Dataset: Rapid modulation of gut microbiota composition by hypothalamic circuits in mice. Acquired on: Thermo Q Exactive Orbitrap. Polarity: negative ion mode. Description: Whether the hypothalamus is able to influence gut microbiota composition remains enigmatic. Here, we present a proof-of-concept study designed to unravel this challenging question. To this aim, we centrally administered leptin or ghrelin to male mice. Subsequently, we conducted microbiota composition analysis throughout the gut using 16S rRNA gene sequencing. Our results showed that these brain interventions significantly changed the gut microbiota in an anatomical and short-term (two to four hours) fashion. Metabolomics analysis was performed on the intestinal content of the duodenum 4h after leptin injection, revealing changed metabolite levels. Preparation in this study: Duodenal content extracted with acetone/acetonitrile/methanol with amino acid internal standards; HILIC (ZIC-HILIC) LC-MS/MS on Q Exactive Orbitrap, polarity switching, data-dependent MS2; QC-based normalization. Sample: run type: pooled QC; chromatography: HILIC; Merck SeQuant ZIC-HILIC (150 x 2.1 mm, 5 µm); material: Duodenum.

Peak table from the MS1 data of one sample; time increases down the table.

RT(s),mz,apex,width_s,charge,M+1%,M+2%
160,699.4995,1.7e5,29,-,-,-
160,163.0412,1.6e5,13,-,-,-
160,137.0369,1.4e5,16,-,-,-
160,79.9566,1.3e5,26,-,-,-
160,183.0052,1.2e5,16,-,-,-
160,175.0033,1.2e5,39,-,-,-
160,124.0715,1.0e5,23,-,-,-
160,728.5329,9.1e4,16,-,-,-
160,89.0030,7.4e4,49,-,-,-
160,354.1384,7.4e4,16,-,-,-
160,153.0317,5.2e4,46,-,-,-
160,140.9874,4.7e4,42,-,-,-
163,228.9850,1.9e5,75,-,-,-
163,431.1926,1.1e5,19,-,-,-
163,471.2416,9.6e4,16,-,-,-
163,609.3667,8.7e4,29,-,-,-
163,178.0273,5.5e4,16,-,-,-
166,419.2289,3.0e5,19,1,24,-
166,179.0030,3.0e5,33,-,-,-
166,91.0292,2.3e5,19,-,-,-
166,308.0985,2.3e5,16,1,24,-
166,293.0778,2.2e5,13,-,-,-
166,188.0572,1.5e5,16,-,-,-
166,174.0416,1.3e5,13,-,-,-
166,244.0288,1.1e5,16,-,-,-
166,129.0331,7.9e4,16,-,-,-
166,242.0286,6.5e4,16,-,-,-
166,94.0121,2.8e4,16,-,-,-
169,190.0729,7.8e5,13,-,-,-
169,134.0504,6.0e5,16,-,-,-
169,164.0132,3.8e5,16,-,-,-
169,191.0319,1.9e5,16,-,-,-
169,138.0572,1.8e5,19,-,-,-
169,507.2231,1.7e5,26,-,-,-
169,160.8431,1.6e5,33,-,-,-
169,90.9811,1.5e5,75,-,-,-
169,166.0101,1.0e5,16,-,-,-
169,371.1352,5.7e4,13,-,-,-
169,312.0313,5.4e4,19,-,-,-
169,344.1832,4.7e4,23,-,-,-
